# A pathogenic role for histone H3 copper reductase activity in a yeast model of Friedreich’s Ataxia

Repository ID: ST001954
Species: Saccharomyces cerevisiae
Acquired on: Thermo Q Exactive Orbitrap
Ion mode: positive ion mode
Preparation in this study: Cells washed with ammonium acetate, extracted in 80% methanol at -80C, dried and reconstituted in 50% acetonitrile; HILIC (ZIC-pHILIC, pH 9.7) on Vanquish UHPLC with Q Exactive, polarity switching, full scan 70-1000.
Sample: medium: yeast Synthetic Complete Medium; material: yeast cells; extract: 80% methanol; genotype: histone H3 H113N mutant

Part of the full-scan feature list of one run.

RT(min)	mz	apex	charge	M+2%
8.31	320.1567	4.0e5	-	-
8.31	75.0315	3.8e5	-	-
8.35	176.1643	1.5e6	-	-
8.35	131.0341	1.4e6	-	-
8.35	295.1137	1.3e6	-	-
8.35	176.1268	1.1e6	-	-
8.35	133.0972	7.3e5	-	-
8.35	130.0892	6.5e5	-	-
8.35	114.0553	5.9e5	-	-
8.35	158.0925	4.2e5	-	-
8.35	85.0483	3.9e5	-	-
8.35	85.0289	2.9e5	-	-
8.40	261.1084	1.4e6	-	-
8.40	176.1123	1.1e6	-	-
8.40	130.0338	9.0e5	-	-
8.44	470.1438	3.7e5	-	-
8.44	122.0858	2.8e5	-	-
8.44	238.0709	2.5e5	-	-
8.44	91.3085	2.3e5	-	-
8.49	284.1719	9.2e5	-	-
8.49	306.1296	9.1e5	-	-
8.49	265.1715	7.8e5	-	-
8.49	265.0799	7.7e5	-	-
8.49	122.0660	7.6e5	-	-
8.49	220.0817	4.9e5	-	-
8.49	164.1012	4.6e5	-	-
8.49	247.0477	4.2e5	-	-
8.49	295.1226	4.1e5	-	-
8.49	156.5929	3.7e5	-	-
8.49	122.0564	2.8e5	-	-
8.49	81.0443	2.7e5	-	-
8.49	124.0589	2.1e5	-	-
8.54	249.0543	5.4e5	-	-
8.54	194.0483	2.7e5	-	-
8.54	111.0557	1.9e5	-	-
8.59	135.0421	1.2e6	-	-
8.59	157.0608	8.0e5	-	-
8.59	175.0715	7.5e5	-	-
8.59	308.1521	2.4e5	-	-
8.64	134.0610	1.4e6	-	-
8.64	292.1027	1.1e6	-	-
8.64	134.0267	1.1e6	-	-
8.64	172.0717	9.4e5	-	-
8.64	560.0790	8.0e5	-	-
8.64	131.0776	5.9e5	-	-
8.64	174.0763	1.9e5	-	-
8.64	508.1702	1.3e5	-	-
8.69	173.0211	7.2e5	-	-
8.69	250.0925	6.3e5	-	-
8.69	303.1771	5.4e5	-	-
8.69	275.1347	3.4e5	-	-
8.69	237.0906	2.6e5	-	-
8.69	156.1286	2.0e5	-	-
8.69	253.0650	1.8e5	-	-
8.69	72.0815	1.2e5	-	-
8.73	300.1081	8.9e5	-	-
8.73	132.1151	8.5e5	-	-
8.73	131.1353	8.4e5	-	-
8.73	131.1027	6.6e5	-	-
8.73	275.1706	5.1e5	-	-
8.73	176.0555	2.7e5	-	-
8.78	138.0550	4.8e5	-	-
8.78	365.1121	3.8e5	-	-
8.78	202.1803	1.7e5	-	-
8.78	201.1234	1.4e5	-	-
8.83	249.2441	8.1e5	-	-
8.83	342.0695	7.9e5	-	-
8.83	123.0685	5.9e5	-	-
8.83	265.0470	4.1e5	-	-
8.83	231.0978	3.8e5	-	-
8.83	915.1693	3.2e5	-	-
8.83	146.0271	3.2e5	-	-
8.83	123.0782	1.2e5	-	-
8.88	300.0845	1.3e6	-	-
8.88	260.0531	1.3e6	-	-
8.88	422.0360	6.0e5	-	-
8.88	171.0054	5.8e5	-	-
8.88	234.1446	5.0e5	-	-
8.88	124.0395	4.4e5	-	-
8.88	262.1520	3.9e5	-	-
8.88	755.1395	3.7e5	-	-
8.88	186.0761	3.5e5	-	-
8.88	122.0352	3.3e5	-	-
8.88	741.1247	2.1e5	-	-
8.88	419.3154	1.8e5	-	-
8.88	175.0900	1.2e5	-	-
8.92	248.1247	1.2e6	-	-
8.92	122.0866	4.9e5	-	-
8.92	81.0443	4.6e5	-	-
8.92	564.1972	3.9e5	1	-
8.92	305.1457	2.9e5	-	-
8.92	188.0320	2.6e5	-	-
8.92	265.4556	2.3e5	-	-
8.92	98.9846	2.0e5	-	-
8.97	261.1566	4.0e5	-	-
8.97	113.0297	3.6e5	-	-
8.97	289.1616	3.3e5	-	-
8.97	267.0925	3.3e5	-	-
8.97	144.0298	2.5e5	-	-
8.97	167.0929	1.7e5	-	-
